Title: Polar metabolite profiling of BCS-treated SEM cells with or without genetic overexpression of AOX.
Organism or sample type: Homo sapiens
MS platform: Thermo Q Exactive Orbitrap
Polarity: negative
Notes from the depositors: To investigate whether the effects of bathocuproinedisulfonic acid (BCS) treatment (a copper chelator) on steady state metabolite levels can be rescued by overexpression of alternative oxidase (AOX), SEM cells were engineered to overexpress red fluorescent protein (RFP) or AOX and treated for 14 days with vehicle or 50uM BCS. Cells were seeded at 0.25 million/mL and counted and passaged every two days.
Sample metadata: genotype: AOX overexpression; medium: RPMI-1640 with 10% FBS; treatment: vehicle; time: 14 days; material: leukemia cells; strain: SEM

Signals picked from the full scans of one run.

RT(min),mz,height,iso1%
1.97,288.045,9.2e4,-
1.97,214.489,8.8e4,-
1.97,310.111,8.1e4,-
1.97,504.977,8.0e4,-
1.97,896.607,8.0e4,-
1.97,281.139,7.3e4,-
1.97,229.181,6.9e4,-
1.97,210.023,6.6e4,-
1.97,253.217,6.2e4,-
1.99,249.150,2.4e5,-
1.99,270.171,1.4e5,-
1.99,329.103,7.7e4,-
1.99,763.566,1.1e6,-
1.99,860.616,4.1e5,-
1.99,253.144,2.9e5,-
1.99,211.134,2.0e5,-
1.99,616.473,1.9e5,-
1.99,765.573,1.8e5,-
1.99,515.990,1.6e5,-
1.99,307.155,1.1e5,-
1.99,285.207,1.1e5,-
1.99,251.165,1.1e5,-
1.99,291.160,8.8e4,-
1.99,239.165,8.2e4,-
1.99,313.239,7.8e4,-
1.99,862.623,7.3e4,-
1.99,300.181,6.2e4,-
2.01,394.965,8.9e5,-
2.01,575.995,2.7e5,30
2.01,257.981,2.5e5,-
2.01,255.160,1.2e5,-
2.01,229.144,9.7e4,-
2.01,477.080,9.1e4,-
2.01,640.905,8.3e4,64
2.02,226.181,3.8e5,17
2.02,332.984,3.6e5,17
2.02,376.973,3.0e5,-
2.02,213.150,2.8e5,-
2.02,172.142,2.4e5,-
2.02,209.155,1.9e5,-
2.02,241.144,1.7e5,-
2.02,264.061,1.1e5,-
2.02,163.113,1.1e5,-
2.02,96.970,1.1e5,-
2.02,500.278,8.4e4,-
2.02,307.213,8.4e4,-
2.02,283.155,6.9e4,-
2.02,478.294,6.6e4,-
2.04,302.061,1.4e6,17
2.04,480.309,1.5e5,-
2.04,227.038,1.1e5,-
2.04,585.361,1.1e5,-
2.04,354.962,6.3e5,-
2.04,138.002,4.7e5,-
2.04,262.064,3.0e5,17
2.04,356.959,2.8e5,-
2.04,499.292,2.7e5,-
2.04,123.015,1.7e5,-
2.04,485.084,1.2e5,34
2.04,124.022,1.1e5,-
2.04,437.267,8.2e4,-
2.04,287.223,8.0e4,-
2.04,351.989,7.3e4,-
2.04,464.315,6.8e4,-
2.04,227.092,6.7e4,-
2.06,270.207,7.5e5,16
2.06,584.358,3.4e5,-
2.07,212.012,1.1e6,10
2.07,498.289,8.4e5,-
2.07,149.010,4.0e5,-
2.07,199.134,2.1e5,-
2.07,303.948,1.3e5,-
2.07,153.092,1.3e5,-
2.07,301.011,1.1e5,-
2.07,240.160,9.6e4,-
2.07,249.170,9.4e4,-
2.07,140.018,8.9e4,-
2.07,355.966,8.9e4,-
2.07,255.114,6.8e4,-
2.07,291.097,6.6e4,-
2.09,482.254,2.1e5,-
2.09,242.052,1.1e5,-
2.09,591.944,9.6e4,36
2.09,446.898,6.4e4,-
2.09,298.075,6.2e4,-
2.09,166.040,4.7e5,-
2.09,201.113,4.3e5,-
2.09,279.044,3.1e5,9
2.09,221.082,3.1e5,-
2.09,177.092,2.2e5,-
2.09,471.069,1.8e5,23
2.09,215.165,1.5e5,-
2.09,362.958,1.3e5,16
2.09,582.342,1.2e5,32
2.09,316.040,1.2e5,13
2.09,149.097,1.1e5,-
2.09,125.097,9.4e4,-
2.09,323.035,7.9e4,-
2.09,279.000,7.6e4,-
2.09,348.996,6.2e4,-
2.11,318.968,2.0e5,-
2.11,229.959,1.4e5,-
2.11,282.021,1.1e5,-
2.12,556.327,2.0e5,29
2.12,482.756,1.2e5,53
2.12,211.098,1.0e5,-
2.12,99.045,6.8e4,-
2.12,113.061,6.5e4,-
2.14,344.027,4.6e5,16
2.14,263.023,8.1e4,-
2.14,389.126,6.8e4,-
2.14,241.108,6.6e4,-
2.14,378.023,4.8e5,-
2.14,256.192,2.7e5,-
2.14,214.018,2.1e5,-
2.14,214.181,1.7e5,-
2.14,170.985,1.3e5,-
2.14,254.052,1.3e5,-
2.14,169.123,8.7e4,-
2.14,728.563,8.2e4,-
2.14,329.234,6.2e4,-
2.16,272.050,1.4e5,-
2.16,254.022,9.2e4,-
2.16,463.064,8.3e4,-
2.17,197.996,7.2e5,-
2.17,272.062,4.7e5,15
2.17,224.039,2.8e5,-
2.17,185.118,2.4e5,-
2.17,199.993,2.4e5,-
2.17,151.010,1.6e5,-
2.17,141.092,1.6e5,-
2.17,307.112,1.3e5,-
2.17,465.018,1.1e5,24
2.17,284.049,1.1e5,-
2.17,349.992,1.1e5,-
2.17,149.036,1.1e5,-
2.17,334.033,1.0e5,-
2.17,318.056,9.5e4,-
2.17,151.051,7.6e4,-
2.17,379.026,7.5e4,-
2.17,873.676,7.4e4,-
2.17,255.984,6.3e4,-
2.19,289.932,9.2e4,-
2.19,465.145,6.2e4,-
2.19,393.981,9.3e5,13
2.19,182.038,6.0e5,-
2.19,285.218,2.1e5,-
2.19,438.991,1.9e5,17
2.19,136.040,1.8e5,-
2.19,268.028,1.4e5,-
2.19,154.006,1.4e5,-
2.19,321.001,1.4e5,8
2.19,182.009,1.3e5,-
2.19,213.023,1.2e5,-
2.19,213.077,8.4e4,-
2.19,241.192,8.1e4,-
2.19,186.014,7.8e4,-
2.19,199.116,6.7e4,-
2.19,199.983,6.3e4,-
2.21,264.160,1.8e5,-
2.21,225.150,1.6e5,-
2.21,517.988,1.1e5,-
2.21,233.039,7.7e4,-
2.22,448.307,7.1e5,31
2.22,184.017,2.2e5,-
2.22,268.073,1.9e5,-
2.22,184.035,1.8e5,-
2.22,155.108,1.2e5,-
2.22,103.040,9.5e4,-
2.22,201.150,7.3e4,-
2.22,261.492,6.4e4,-
2.22,126.905,6.3e4,-
2.24,394.965,4.7e5,-
2.24,413.064,4.5e5,22
2.24,366.063,3.3e5,23
2.24,257.981,1.4e5,-
2.24,312.055,5.6e5,-
2.24,295.898,5.3e5,-
2.24,322.073,2.8e5,18
2.24,297.895,1.8e5,-
2.24,159.103,1.5e5,-
2.24,170.028,1.2e5,-
2.24,169.098,8.3e4,-
2.24,213.113,8.1e4,-
2.24,187.061,7.5e4,-
2.24,137.941,7.5e4,-
2.24,570.041,7.2e4,-
2.24,551.940,7.0e4,-
2.24,167.108,6.9e4,-
2.24,145.123,6.8e4,-
2.26,681.047,1.6e5,27
2.27,561.970,3.1e5,-
2.27,268.064,2.1e5,-
2.27,145.087,1.9e5,-
2.27,536.044,1.3e5,27
2.27,313.058,1.0e5,-
2.27,96.977,8.7e4,-
2.27,535.023,6.7e4,-
2.29,412.973,6.3e4,-
2.29,171.103,8.3e5,-
2.29,547.953,3.3e5,26
2.29,318.985,2.6e5,7
2.29,178.983,2.6e5,-
2.29,468.953,2.5e5,21
2.29,449.048,2.4e5,-
2.29,150.020,2.1e5,-
2.29,185.028,1.8e5,-
2.29,514.284,1.7e5,26
2.29,178.981,1.6e5,-
2.29,179.055,1.6e5,-
2.29,285.995,1.5e5,-
2.29,185.987,1.0e5,-
2.29,149.042,9.7e4,-
2.29,222.971,6.9e4,-
2.29,232.044,6.3e4,-
2.31,381.092,9.2e4,-
2.31,250.054,8.2e4,-
2.32,163.076,2.8e5,-
2.32,207.012,2.6e5,-
2.32,178.009,2.2e5,-
2.32,221.999,1.9e5,-
2.32,207.008,1.9e5,-
2.32,241.084,1.8e5,-
2.32,180.996,1.7e5,-
2.32,133.012,1.7e5,-
2.32,127.076,1.5e5,-
2.32,254.013,1.3e5,-
2.32,285.126,1.2e5,-
2.32,123.009,1.2e5,-
2.32,547.077,9.9e4,19
2.32,111.045,9.6e4,-
2.32,334.091,9.6e4,-
2.32,154.087,9.4e4,-
2.32,147.056,9.2e4,-
2.32,355.224,8.7e4,-
2.32,274.000,8.5e4,-
2.32,525.963,8.4e4,-
2.32,245.039,8.0e4,-
2.32,425.081,7.8e4,-
2.32,220.025,7.3e4,-
2.32,266.103,6.9e4,-
2.32,308.235,6.4e4,-
2.34,480.975,3.7e5,19
2.34,529.997,1.2e5,-
2.34,423.965,9.4e4,-
2.34,434.023,9.2e4,-
2.34,527.033,8.7e4,-
2.34,350.046,6.6e4,-
2.34,214.145,1.4e6,-
2.34,515.981,1.1e6,23
2.34,143.980,9.2e5,-
2.34,126.996,8.4e5,-
2.34,176.035,6.6e5,-
2.34,151.051,5.7e5,-
2.34,193.016,5.5e5,-
2.34,197.012,5.4e5,-
2.34,183.103,5.4e5,-
2.34,157.087,5.4e5,-
2.34,443.038,4.6e5,29
2.34,256.155,4.5e5,16
2.34,173.118,4.3e5,-
2.34,423.999,3.2e5,-
2.34,398.230,3.2e5,21
2.34,381.001,2.6e5,27
2.34,312.996,2.4e5,22
2.34,424.991,2.2e5,-
2.34,175.025,2.2e5,-
2.34,232.024,2.1e5,-
2.34,122.025,2.1e5,-
2.34,545.973,2.1e5,22
2.34,199.098,2.1e5,-
2.34,258.171,2.1e5,-
2.34,254.698,1.9e5,-
2.34,131.071,1.8e5,-
2.34,169.087,1.8e5,-
2.34,162.014,1.7e5,-
2.34,399.048,1.7e5,-
2.34,187.098,1.7e5,-
2.34,137.036,1.7e5,-
2.34,187.134,1.6e5,-
2.34,270.044,1.5e5,-
2.34,334.050,1.5e5,-
2.34,155.071,1.5e5,-
2.34,302.990,1.4e5,-
2.34,421.017,1.4e5,-
2.34,146.025,1.3e5,-
2.34,244.155,1.3e5,-
2.34,362.994,1.2e5,-
2.34,320.089,1.1e5,-
2.34,110.991,1.1e5,-
2.34,464.302,1.0e5,-
2.34,526.165,1.0e5,-
2.34,150.043,9.9e4,-
2.34,231.124,9.4e4,-
2.34,153.992,9.3e4,-
2.34,593.996,8.9e4,-
2.34,351.003,8.2e4,-
2.34,109.041,8.0e4,-
2.34,419.003,7.9e4,-
2.34,152.035,7.8e4,-
2.34,253.047,7.8e4,-
2.34,540.033,7.7e4,-
2.34,471.992,7.7e4,-
2.34,241.108,7.4e4,-
2.34,315.182,7.2e4,-
2.34,281.161,7.0e4,-
2.34,346.980,6.9e4,-
2.34,230.986,6.6e4,-
2.34,166.015,6.5e4,-
2.34,249.134,6.3e4,-
2.36,461.041,1.0e6,21
2.36,490.881,4.6e5,19
2.36,475.111,2.5e5,34
2.36,373.991,2.4e5,22
2.36,549.949,2.2e5,24
2.36,241.144,2.0e5,-
2.36,497.092,1.7e5,-
2.36,259.033,1.5e5,-
2.36,435.032,1.2e5,-
2.36,229.023,1.0e5,-
2.37,93.034,2.7e5,-
2.37,168.012,2.4e5,-
2.37,646.988,2.0e5,35
2.37,185.082,2.0e5,-
2.37,173.082,1.5e5,-
2.37,336.996,1.5e5,-
2.37,385.034,1.4e5,-
2.37,429.022,1.2e5,-
2.37,575.994,1.1e5,-
2.37,159.066,1.1e5,-
2.37,215.092,9.4e4,-
2.37,325.166,8.7e4,-
2.37,339.157,8.1e4,-
2.37,348.978,8.1e4,-
2.37,347.018,6.9e4,-
2.37,112.040,6.7e4,-
2.37,661.057,6.5e4,-
2.37,301.974,6.4e4,-
2.37,301.166,6.2e4,-
2.39,187.061,1.2e5,-
2.39,131.035,1.1e5,-
2.42,172.991,1.4e5,-
2.44,148.988,1.7e5,-
2.44,149.009,8.2e4,-
2.44,113.061,7.7e4,-
2.47,163.061,7.7e4,-
2.47,219.023,6.7e4,-
2.47,411.038,6.7e4,-
2.47,100.985,6.3e4,-
2.49,483.023,1.6e5,-
2.49,71.014,8.4e4,-
2.49,136.016,6.7e4,-
2.52,161.989,1.1e6,-
2.52,178.984,3.9e5,-
2.54,605.970,4.8e5,-
2.54,337.991,1.5e5,-
2.54,137.024,1.4e5,-
2.54,151.001,9.2e4,-
2.54,151.998,8.9e4,-
2.54,222.993,7.2e4,-
2.57,383.976,3.6e5,-
2.57,148.988,2.9e5,-
2.57,183.995,1.3e5,-
2.57,210.023,1.1e5,-
2.57,113.024,8.8e4,-
2.57,627.955,7.3e4,-
2.57,183.990,7.3e4,-
2.59,182.987,1.2e6,-
2.59,178.984,4.8e5,-
2.59,290.990,1.8e5,-
2.59,222.971,1.3e5,-
2.59,170.991,8.4e4,-
2.59,222.973,7.8e4,-
2.59,607.968,6.5e4,37
2.61,606.973,1.3e5,-
2.62,382.984,5.5e5,-
2.62,148.988,2.4e5,-
2.62,76.970,2.1e5,-
2.62,135.945,1.9e5,-
2.62,133.017,8.6e4,-
2.62,123.045,8.1e4,-
2.62,426.957,7.4e4,-
2.62,89.027,7.4e4,-
2.62,122.033,7.2e4,-
2.62,464.991,6.9e4,-
2.62,153.092,6.8e4,-
2.64,149.000,3.2e5,-
2.64,127.040,7.7e4,-
2.64,138.990,6.6e4,-
2.67,169.098,1.0e5,-
2.67,154.087,7.0e4,-
2.67,398.943,6.8e4,-
2.67,398.970,6.8e4,-
2.69,148.988,2.8e5,-
2.69,143.071,2.4e5,-
2.69,74.991,1.9e5,-
2.69,93.019,8.5e4,-
2.69,211.098,7.5e4,-
2.69,179.976,7.4e4,-
2.72,222.993,9.7e4,-
